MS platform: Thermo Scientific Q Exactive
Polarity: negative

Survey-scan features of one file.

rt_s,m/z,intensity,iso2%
179,117.002,2.0e4,-
179,121.041,1.4e4,-
179,124.984,1.3e4,-
180,140.964,5.3e4,-
180,88.998,5.0e4,-
180,389.049,2.7e4,-
180,120.987,2.7e4,-
180,221.031,2.3e4,-
180,118.976,2.1e4,-
180,172.098,1.4e4,-
180,167.035,1.3e4,-
180,85.974,4.4e4,-
180,302.940,1.3e4,-
181,218.976,1.2e4,-
182,114.936,5.9e4,-
182,201.020,3.9e4,-
182,86.997,3.5e4,-
182,86.025,3.2e4,-
182,398.873,1.3e4,-
182,149.994,1.1e4,-
183,154.941,2.0e4,-
183,440.884,1.6e4,-
184,112.004,1.3e4,-
184,182.013,1.2e4,-
185,415.307,1.9e4,-
185,178.984,3.3e4,-
185,100.010,1.4e4,-
185,124.004,1.4e4,-
185,154.051,1.4e4,-
186,197.994,1.9e4,-
187,138.971,1.3e4,-
187,187.107,1.2e4,-
187,206.950,2.7e4,-
187,93.009,1.1e4,-
187,141.067,1.1e4,-
188,183.984,3.2e4,-
188,187.134,1.4e4,-
188,88.049,1.3e4,-
188,186.158,1.1e4,-
189,362.907,2.6e4,-
189,631.499,1.2e4,-
189,97.041,3.0e4,-
189,132.057,2.7e4,-
189,101.006,1.5e4,-
189,251.148,1.3e4,-
190,149.001,1.7e4,-
190,136.892,1.3e4,-
190,176.976,1.3e4,-
190,96.020,2.1e4,-
190,167.035,1.4e4,-
190,118.970,1.2e4,-
190,116.068,1.2e4,-
190,158.090,1.2e4,-
191,121.041,1.2e4,-
192,186.974,1.5e4,-
192,158.989,1.3e4,-
193,169.017,5.9e4,-
193,659.530,2.4e4,-
193,216.880,2.1e4,-
193,83.050,1.8e4,-
193,382.972,1.1e4,-
194,280.958,4.1e4,-
194,686.559,3.0e4,-
194,639.521,2.9e4,-
194,129.005,3.9e4,-
194,88.015,3.2e4,-
194,304.994,2.7e4,-
194,258.976,1.5e4,-
194,115.110,1.4e4,-
194,302.940,1.2e4,-
194,179.071,1.1e4,-
195,145.051,4.7e4,-
195,134.036,1.5e4,-
195,140.035,1.5e4,-
195,611.490,1.4e4,-
195,114.058,1.3e4,-
195,670.572,1.3e4,-
195,358.935,1.2e4,-
195,85.004,1.2e4,-
196,149.994,1.3e4,-
196,130.944,2.1e4,-
196,138.067,1.8e4,-
196,100.040,1.5e4,-
197,358.881,1.6e4,-
197,640.524,1.3e4,-
197,145.051,4.1e4,-
197,293.180,4.1e4,-
197,278.997,1.6e4,-
197,711.616,1.5e4,-
199,84.028,2.3e4,-
199,109.996,1.4e4,-
199,197.155,1.2e4,-
199,119.976,1.3e4,-
201,641.537,5.6e4,-
201,104.035,1.1e4,-
201,145.051,3.4e4,-
201,248.582,1.5e4,-
202,613.506,2.8e4,-
202,277.145,2.4e4,-
202,667.553,1.5e4,-
202,141.031,1.3e4,-
203,257.240,4.2e4,-
203,112.014,3.1e4,-
203,642.541,2.6e4,-
203,280.903,2.3e4,-
203,320.896,1.9e4,-
204,669.569,3.0e4,-
204,251.148,1.5e4,-
204,248.080,4.6e4,-
204,303.998,1.4e4,-
204,327.233,1.3e4,-
204,133.992,1.3e4,-
204,241.072,1.2e4,-
205,322.950,1.9e4,-
206,197.958,3.4e4,-
206,122.025,3.4e4,-
206,177.056,1.3e4,-
206,145.051,3.3e4,-
206,91.030,2.7e4,-
206,138.013,1.3e4,-
207,239.068,1.5e4,-
207,239.077,1.3e4,-
207,193.108,1.6e4,-
207,197.118,1.5e4,-
207,453.395,1.4e4,-
208,258.976,1.6e4,-
208,134.036,1.6e4,-
208,130.059,1.4e4,-
209,122.025,3.6e4,-
209,129.031,1.6e4,-
209,182.046,1.3e4,-
209,72.009,5.4e4,-
209,78.967,2.3e4,-
209,193.087,1.2e4,-
210,183.139,1.4e4,-
211,300.968,3.8e4,-
211,262.983,1.6e4,-
211,141.031,1.3e4,-
211,144.965,1.3e4,-
212,207.139,1.6e4,-
212,301.217,1.2e4,-
212,91.030,3.4e4,-
212,117.004,2.5e4,-
212,109.030,1.8e4,-
212,156.067,1.8e4,-
212,224.028,1.7e4,-
212,215.093,1.3e4,-
213,145.051,4.0e4,-
213,173.045,1.5e4,-
213,338.315,1.5e4,-
214,120.057,2.4e4,-
214,463.328,1.9e4,-
214,151.051,1.7e4,-
214,153.031,1.6e4,-
214,100.040,1.2e4,-
214,187.134,1.4e4,-
215,117.003,2.1e4,-
215,312.909,1.3e4,-
216,275.936,3.0e4,-
216,259.921,2.6e4,-
216,266.078,1.8e4,-
216,331.268,1.5e4,-
216,222.077,1.3e4,-
217,220.936,2.8e4,-
217,221.082,1.6e4,-
217,185.963,1.5e4,-
217,95.952,1.5e4,-
217,213.077,1.2e4,-
217,178.051,1.1e4,-
217,185.028,1.1e4,-
217,283.418,4.1e4,-
217,453.396,1.2e4,-
218,298.914,4.0e4,-
218,241.002,2.9e4,-
218,87.003,2.6e4,-
218,316.880,1.7e4,-
218,340.330,1.3e4,-
219,395.390,4.5e4,-
219,117.004,2.7e4,-
219,153.056,1.4e4,-
219,277.932,1.8e4,-
219,342.903,1.6e4,-
220,222.991,4.2e4,-
220,301.932,2.1e4,-
220,193.087,1.4e4,-
220,127.051,1.2e4,-
221,199.954,1.5e4,-
221,355.286,1.4e4,-
221,182.046,1.4e4,-
221,197.118,1.1e4,-
222,133.992,1.2e4,-
222,353.343,3.3e4,-
222,307.265,2.7e4,-
222,341.924,2.0e4,-
222,155.035,1.8e4,-
222,262.983,1.3e4,-
223,381.374,4.8e4,-
225,260.918,1.6e4,-
225,179.056,1.3e4,-
225,337.312,5.4e4,-
